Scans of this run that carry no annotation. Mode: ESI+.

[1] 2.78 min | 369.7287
86.098 / 28 | 110.074 / 22 | 118.086 / 20
120.083 / 17 | 287.197 / 24 | 296.134 / 28
350.203 / 14 | 355.222 / 15 | 363.248 / 15
369.729 / 100

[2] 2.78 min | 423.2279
86.099 / 45 | 130.061 / 36 | 169.066 / 42
186.091 / 50 | 213.120 / 63 | 215.136 / 31
229.158 / 37 | 246.183 / 41 | 414.716 / 64
423.224 / 100

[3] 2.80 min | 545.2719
86.099 / 18 | 120.079 / 9 | 187.107 / 31
199.182 / 8 | 234.124 / 19 | 284.159 / 100
285.162 / 11 | 359.169 / 13 | 543.291 / 8
545.272 / 26

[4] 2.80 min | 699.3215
172.076 / 16 | 183.116 / 15 | 185.091 / 13
195.088 / 22 | 217.082 / 15 | 227.103 / 34
332.144 / 24 | 401.157 / 14 | 419.181 / 18
699.321 / 100

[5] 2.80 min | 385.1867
86.098 / 15 | 116.070 / 18 | 123.056 / 35
127.090 / 27 | 155.080 / 17 | 240.167 / 21
264.142 / 15 | 268.172 / 14 | 383.194 / 24
385.186 / 100

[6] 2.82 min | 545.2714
116.072 / 7 | 130.065 / 7 | 187.109 / 21
234.123 / 12 | 284.159 / 100 | 285.160 / 11
359.170 / 19 | 431.233 / 7 | 543.291 / 6
545.273 / 41

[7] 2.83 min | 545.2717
86.098 / 11 | 120.084 / 8 | 187.106 / 25
234.124 / 18 | 284.159 / 100 | 285.160 / 8
359.166 / 9 | 360.176 / 7 | 542.257 / 8
545.272 / 35

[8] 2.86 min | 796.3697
337.157 / 18 | 368.203 / 16 | 374.229 / 18
511.987 / 19 | 577.219 / 17 | 628.634 / 19
793.411 / 17 | 794.209 / 20 | 794.395 / 21
796.368 / 100

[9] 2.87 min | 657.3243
183.110 / 15 | 217.119 / 16 | 244.137 / 17
314.195 / 16 | 345.180 / 16 | 595.321 / 21
654.875 / 18 | 655.323 / 16 | 655.368 / 25
657.321 / 100

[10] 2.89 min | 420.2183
116.073 / 25 | 127.088 / 33 | 129.104 / 34
136.075 / 27 | 162.093 / 47 | 245.135 / 23
273.123 / 49 | 294.188 / 22 | 418.218 / 52
420.219 / 100

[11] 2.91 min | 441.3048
116.072 / 25 | 185.166 / 17 | 195.149 / 23
213.162 / 10 | 229.150 / 23 | 263.142 / 12
298.251 / 15 | 326.243 / 33 | 439.229 / 11
441.304 / 100

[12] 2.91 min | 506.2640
86.098 / 56 | 120.079 / 30 | 173.126 / 62
201.116 / 26 | 213.125 / 100 | 306.147 / 78
332.162 / 44 | 422.183 / 29 | 504.246 / 36
506.263 / 80

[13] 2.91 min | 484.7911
86.096 / 58 | 110.073 / 29 | 147.115 / 31
159.091 / 35 | 197.128 / 33 | 213.123 / 34
260.162 / 36 | 476.786 / 29 | 483.229 / 29
484.795 / 100

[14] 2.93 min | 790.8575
209.093 / 14 | 216.097 / 18 | 244.093 / 44
272.124 / 15 | 330.124 / 17 | 391.157 / 11
536.283 / 16 | 560.305 / 11 | 565.248 / 11
790.859 / 100

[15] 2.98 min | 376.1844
86.096 / 19 | 116.072 / 15 | 203.124 / 11
233.126 / 17 | 271.042 / 10 | 279.129 / 21
280.126 / 14 | 374.180 / 10 | 374.212 / 14
376.182 / 100

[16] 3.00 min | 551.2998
118.086 / 12 | 129.104 / 23 | 157.096 / 14
183.146 / 12 | 203.104 / 12 | 215.137 / 12
548.260 / 22 | 549.267 / 12 | 549.284 / 13
551.300 / 100

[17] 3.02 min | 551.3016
86.097 / 42 | 120.082 / 45 | 203.094 / 39
213.122 / 48 | 426.264 / 45 | 548.227 / 56
548.249 / 59 | 548.286 / 34 | 549.264 / 42
551.302 / 100

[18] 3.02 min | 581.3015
118.087 / 48 | 120.083 / 100 | 156.078 / 24
223.157 / 38 | 265.152 / 65 | 269.159 / 34
385.209 / 35 | 522.760 / 25 | 523.270 / 26
581.306 / 78

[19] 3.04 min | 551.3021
116.068 / 23 | 186.124 / 28 | 213.125 / 29
216.131 / 25 | 228.135 / 33 | 548.259 / 33
548.293 / 22 | 549.258 / 38 | 549.322 / 23
551.305 / 100

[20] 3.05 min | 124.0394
78.037 / 9 | 124.039 / 100

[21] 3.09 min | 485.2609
86.098 / 34 | 87.102 / 21 | 116.070 / 14
120.082 / 15 | 129.102 / 20 | 201.107 / 15
215.139 / 41 | 229.155 / 18 | 271.129 / 46
370.198 / 100

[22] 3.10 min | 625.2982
120.083 / 36 | 187.107 / 100 | 207.114 / 23
274.121 / 23 | 292.127 / 35 | 411.203 / 26
412.211 / 33 | 622.026 / 43 | 623.043 / 24
625.295 / 86

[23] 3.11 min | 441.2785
86.097 / 38 | 129.101 / 49 | 157.088 / 20
199.182 / 21 | 215.138 / 69 | 229.155 / 68
241.153 / 21 | 326.203 / 23 | 339.224 / 24
439.288 / 100

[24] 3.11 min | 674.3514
86.098 / 29 | 136.077 / 38 | 159.090 / 42
229.154 / 81 | 277.095 / 22 | 548.294 / 22
622.295 / 31 | 672.251 / 33 | 672.331 / 23
674.348 / 100

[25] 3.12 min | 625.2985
116.071 / 23 | 159.092 / 14 | 187.109 / 90
193.094 / 13 | 207.111 / 17 | 412.195 / 13
622.024 / 27 | 623.315 / 15 | 623.791 / 15
625.296 / 100

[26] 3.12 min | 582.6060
86.098 / 28 | 120.083 / 76 | 173.128 / 28
201.125 / 73 | 219.080 / 27 | 247.146 / 27
515.897 / 52 | 516.232 / 43 | 544.915 / 27
582.605 / 100

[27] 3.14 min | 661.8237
136.077 / 20 | 159.091 / 36 | 169.062 / 27
186.083 / 22 | 244.091 / 20 | 252.112 / 16
315.130 / 27 | 316.133 / 16 | 614.290 / 15
661.821 / 100

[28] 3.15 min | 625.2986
187.108 / 62 | 195.122 / 21 | 213.122 / 23
217.107 / 35 | 274.118 / 30 | 411.203 / 25
577.312 / 30 | 622.316 / 30 | 623.286 / 51
625.300 / 100

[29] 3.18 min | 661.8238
136.076 / 17 | 169.060 / 18 | 186.085 / 26
203.102 / 16 | 315.129 / 25 | 457.191 / 16
652.331 / 17 | 659.355 / 17 | 660.318 / 23
661.825 / 100

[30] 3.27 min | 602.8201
184.107 / 25 | 212.104 / 44 | 239.113 / 20
269.087 / 17 | 339.221 / 26 | 400.222 / 100
529.792 / 17 | 601.274 / 20 | 601.310 / 19
602.816 / 24

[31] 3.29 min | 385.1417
98.060 / 9 | 116.074 / 13 | 120.078 / 9
124.075 / 12 | 126.057 / 12 | 180.101 / 100
181.101 / 7 | 273.122 / 10 | 303.167 / 43
304.170 / 12

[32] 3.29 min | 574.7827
118.084 / 23 | 120.080 / 100 | 127.086 / 23
186.125 / 75 | 215.139 / 19 | 265.152 / 81
516.242 / 53 | 566.782 / 19 | 572.293 / 26
574.782 / 40

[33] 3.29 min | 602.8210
86.098 / 29 | 120.078 / 32 | 212.101 / 63
213.120 / 40 | 217.136 / 34 | 354.203 / 29
400.215 / 100 | 565.293 / 52 | 595.804 / 33
600.318 / 53

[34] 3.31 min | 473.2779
116.074 / 5 | 120.081 / 10 | 180.106 / 5
217.139 / 13 | 229.155 / 100 | 230.152 / 7
245.131 / 7 | 393.158 / 6 | 469.816 / 7
471.269 / 6

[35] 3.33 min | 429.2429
86.099 / 30 | 120.080 / 51 | 136.075 / 53
173.128 / 100 | 180.105 / 25 | 201.123 / 49
251.103 / 20 | 427.195 / 24 | 427.230 / 23
429.240 / 44

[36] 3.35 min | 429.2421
86.098 / 61 | 120.079 / 24 | 173.130 / 100
195.111 / 43 | 201.123 / 27 | 224.066 / 43
359.201 / 21 | 427.218 / 25 | 427.287 / 21
429.240 / 41

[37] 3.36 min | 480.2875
86.099 / 85 | 166.086 / 24 | 183.109 / 44
185.164 / 100 | 199.181 / 37 | 211.109 / 24
213.160 / 85 | 217.114 / 27 | 327.196 / 26
480.289 / 100

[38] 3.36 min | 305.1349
121.103 / 6 | 124.075 / 7 | 126.093 / 7
132.078 / 6 | 172.101 / 7 | 180.104 / 59
181.105 / 16 | 249.062 / 6 | 303.169 / 15
305.133 / 100

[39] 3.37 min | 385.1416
116.070 / 15 | 120.082 / 4 | 124.076 / 13
138.093 / 5 | 180.102 / 98 | 181.109 / 7
303.168 / 100 | 304.173 / 22 | 305.180 / 9
383.240 / 5

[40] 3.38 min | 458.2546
86.098 / 26 | 159.092 / 100 | 175.118 / 24
187.106 / 71 | 199.177 / 24 | 272.130 / 25
300.167 / 23 | 351.209 / 51 | 402.249 / 29
456.201 / 27

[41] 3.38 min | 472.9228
86.098 / 61 | 120.080 / 63 | 128.107 / 21
147.114 / 17 | 173.128 / 100 | 174.128 / 27
201.121 / 75 | 202.121 / 15 | 235.106 / 35
472.920 / 21

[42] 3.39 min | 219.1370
110.081 / 16 | 121.102 / 11 | 136.081 / 9
153.071 / 11 | 158.113 / 12 | 173.130 / 18
177.088 / 18 | 209.076 / 13 | 210.084 / 12
219.136 / 100

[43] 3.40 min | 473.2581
86.098 / 45 | 120.082 / 47 | 173.129 / 100
200.138 / 20 | 201.122 / 45 | 219.148 / 22
229.154 / 39 | 406.222 / 19 | 431.255 / 26
473.253 / 32

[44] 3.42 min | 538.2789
86.099 / 26 | 137.076 / 26 | 173.096 / 28
201.087 / 40 | 213.116 / 33 | 288.199 / 43
438.237 / 21 | 507.481 / 20 | 536.252 / 21
538.281 / 100

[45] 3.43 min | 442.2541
86.099 / 26 | 116.071 / 49 | 200.127 / 47
211.142 / 16 | 215.138 / 55 | 228.121 / 70
327.191 / 100 | 328.190 / 13 | 439.286 / 13
440.295 / 17

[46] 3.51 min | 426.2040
116.070 / 18 | 129.067 / 13 | 180.101 / 100
305.183 / 21 | 306.183 / 14 | 369.244 / 13
371.252 / 19 | 389.273 / 16 | 424.188 / 34
424.267 / 15

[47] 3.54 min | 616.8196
86.098 / 15 | 120.081 / 10 | 199.180 / 41
227.102 / 10 | 227.174 / 19 | 239.110 / 8
326.246 / 10 | 477.212 / 10 | 503.734 / 17
616.820 / 100

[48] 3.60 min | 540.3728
86.099 / 6 | 120.080 / 10 | 185.162 / 10
213.159 / 8 | 215.139 / 10 | 229.153 / 100
230.158 / 7 | 312.228 / 11 | 507.503 / 9
540.367 / 33

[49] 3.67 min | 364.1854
110.063 / 22 | 119.087 / 17 | 193.135 / 25
207.113 / 19 | 283.163 / 15 | 292.201 / 17
331.188 / 25 | 336.190 / 82 | 349.198 / 18
364.182 / 100

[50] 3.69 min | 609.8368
86.098 / 25 | 147.074 / 10 | 183.110 / 12
185.163 / 41 | 213.159 / 20 | 327.206 / 31
440.281 / 17 | 476.220 / 15 | 503.759 / 18
609.839 / 100

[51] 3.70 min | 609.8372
86.099 / 19 | 120.084 / 12 | 185.163 / 23
200.143 / 9 | 213.158 / 19 | 440.282 / 13
503.758 / 19 | 606.283 / 10 | 607.333 / 13
609.838 / 100

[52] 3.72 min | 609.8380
86.098 / 39 | 120.080 / 19 | 185.160 / 50
213.159 / 37 | 295.154 / 17 | 327.198 / 18
515.073 / 21 | 598.282 / 19 | 608.321 / 25
609.840 / 100

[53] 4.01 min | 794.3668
173.093 / 27 | 183.148 / 12 | 195.085 / 33
308.169 / 14 | 342.126 / 10 | 526.592 / 11
564.785 / 12 | 570.268 / 18 | 717.333 / 29
794.368 / 100

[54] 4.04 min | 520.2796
86.096 / 16 | 104.056 / 14 | 120.082 / 26
159.093 / 16 | 217.136 / 61 | 245.131 / 24
481.284 / 29 | 499.288 / 14 | 518.285 / 18
520.281 / 100

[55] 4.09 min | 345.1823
117.036 / 72 | 202.121 / 75 | 211.127 / 34
214.088 / 86 | 230.118 / 100 | 231.122 / 46
271.201 / 42 | 327.232 / 67 | 328.234 / 35
345.185 / 53

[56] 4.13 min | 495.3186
86.096 / 11 | 116.073 / 10 | 126.022 / 8
213.123 / 100 | 214.129 / 21 | 215.149 / 10
312.185 / 17 | 396.216 / 8 | 462.270 / 12
493.234 / 8

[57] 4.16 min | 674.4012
147.111 / 25 | 180.104 / 12 | 187.144 / 76
215.137 / 50 | 286.170 / 14 | 297.117 / 12
426.199 / 14 | 506.350 / 13 | 672.327 / 17
674.395 / 100

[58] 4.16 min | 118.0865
89.080 / 6 | 118.087 / 100

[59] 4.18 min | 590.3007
120.083 / 6 | 213.124 / 16 | 285.162 / 16
343.165 / 92 | 344.172 / 100 | 345.178 / 15
468.249 / 24 | 469.255 / 10 | 587.996 / 6
590.306 / 15

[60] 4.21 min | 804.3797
136.076 / 75 | 197.091 / 28 | 249.160 / 40
288.166 / 31 | 333.197 / 33 | 383.230 / 29
397.188 / 29 | 588.321 / 32 | 593.273 / 26
804.390 / 100

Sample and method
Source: Mus musculus
Instrument: maXis
Preparation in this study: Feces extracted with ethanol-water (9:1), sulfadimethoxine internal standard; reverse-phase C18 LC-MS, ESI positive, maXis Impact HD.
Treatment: high-fat diet
Health: Colon, NASH, obese
Material: feces
Antibiotics: none
Strain: C57Bl/6
Extract: ethanol-water (9:1)
Time: 11 months
Method: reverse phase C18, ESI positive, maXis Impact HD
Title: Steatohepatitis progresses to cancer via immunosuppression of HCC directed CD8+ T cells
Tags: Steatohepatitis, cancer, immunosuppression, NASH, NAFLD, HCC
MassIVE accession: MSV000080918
